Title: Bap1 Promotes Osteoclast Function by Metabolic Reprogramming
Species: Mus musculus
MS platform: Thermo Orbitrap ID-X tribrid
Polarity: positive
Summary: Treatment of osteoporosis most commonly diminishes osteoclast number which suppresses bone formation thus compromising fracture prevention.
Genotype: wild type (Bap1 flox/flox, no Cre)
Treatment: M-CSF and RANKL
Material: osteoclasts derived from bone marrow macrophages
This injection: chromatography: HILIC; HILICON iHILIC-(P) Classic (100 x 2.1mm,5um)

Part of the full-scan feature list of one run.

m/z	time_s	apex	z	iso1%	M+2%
124.087	10	4.6e5	1	5	4
212.095	12	5.4e5	-	-	-
74.096	12	4.8e5	1	3	-
123.055	12	2.2e5	-	-	-
144.982	14	4.7e5	1	3	43
92.037	16	8.5e5	-	-	-
604.385	18	3.3e5	1	37	6
122.096	22	3.7e5	1	8	-
92.037	25	7.5e5	1	5	-
92.037	29	8.3e5	1	5	-
122.096	29	3.8e5	-	-	-
144.982	29	3.4e5	-	-	-
98.071	41	3.1e5	-	-	-
886.558	50	1.1e6	1	61	-
884.543	50	1.0e6	1	56	-
492.324	50	1.0e6	1	25	-
766.559	50	6.7e5	1	38	-
792.575	50	5.5e5	1	46	-
860.543	50	5.3e5	1	57	-
862.558	50	4.6e5	1	53	-
475.297	50	3.1e5	-	-	-
816.574	50	2.5e5	1	44	26
864.573	50	2.2e5	1	61	-
838.559	51	2.7e6	1	47	-
836.543	51	1.5e6	1	49	-
812.543	51	7.4e5	1	57	-
814.558	51	5.6e5	1	48	-
330.246	51	5.4e5	1	21	-
790.559	51	4.5e5	1	44	-
356.262	51	3.0e5	1	20	-
358.277	51	2.5e5	1	18	-
339.289	51	2.4e5	1	25	-
385.274	51	2.3e5	1	26	-
810.528	51	1.9e5	1	45	-
904.590	53	1.2e6	1	54	18
902.575	53	5.9e5	1	54	-
788.544	53	3.5e5	1	45	-
511.303	53	2.1e5	1	26	-
876.559	53	2.1e5	1	50	-
363.220	53	2.1e5	1	32	-
557.288	53	1.9e5	-	-	-
574.314	53	1.8e5	-	-	-
367.132	55	1.4e6	1	19	-
359.164	55	9.4e5	1	20	-
92.037	55	6.4e5	-	-	-
331.205	55	5.0e5	-	-	-
344.254	55	3.5e5	-	-	-
358.270	55	3.2e5	-	-	-
341.154	55	2.9e5	-	-	-
475.292	56	5.1e5	1	28	-
453.369	56	4.8e5	-	-	-
305.153	56	4.8e5	-	-	-
718.414	56	3.3e5	-	-	-
309.127	56	2.6e5	-	-	-
415.292	56	2.6e5	-	-	-
512.344	56	1.8e5	1	28	-
789.451	58	3.4e6	1	40	-
323.109	58	3.0e6	-	-	-
150.058	58	1.1e6	-	-	-
526.314	58	7.6e5	1	27	-
316.223	58	3.6e5	-	-	-
346.234	58	2.5e5	-	-	-
244.191	60	1.1e6	-	-	-
332.218	60	5.2e5	-	-	-
342.239	60	5.0e5	-	-	-
394.180	60	3.8e5	-	-	-
227.184	60	3.3e5	-	-	-
484.313	60	1.8e5	-	-	-
366.203	60	1.7e5	-	-	-
531.408	62	1.1e8	1	33	5
680.480	62	1.1e7	1	44	-
419.229	62	9.5e6	1	23	-
750.543	62	6.5e6	1	49	17
724.528	62	4.9e6	1	38	-
564.429	62	3.9e6	1	24	-
663.454	62	3.8e6	1	42	-
748.528	62	3.2e6	1	40	-
766.538	62	2.5e6	1	47	-
768.554	62	2.3e6	1	39	14
792.553	62	2.0e6	1	68	-
776.559	62	2.0e6	1	54	-
774.543	62	1.9e6	1	57	-
790.538	62	1.7e6	1	49	-
794.569	62	1.5e6	1	47	-
670.468	62	1.5e6	-	-	-
764.522	62	1.3e6	1	51	-
740.523	62	9.5e5	-	-	-
778.574	62	9.2e5	1	74	-
722.512	62	8.7e5	-	-	-
660.372	62	7.6e5	-	-	-
604.384	62	6.4e5	1	30	-
373.245	62	6.1e5	-	-	-
288.192	62	5.7e5	-	-	-
548.301	62	4.2e5	-	-	-
198.185	62	3.2e5	-	-	-
764.559	62	2.9e5	-	-	-
413.276	62	2.9e5	-	-	-
478.266	62	2.2e5	-	-	-
399.260	62	2.0e5	-	-	-
738.544	62	1.8e5	-	-	-
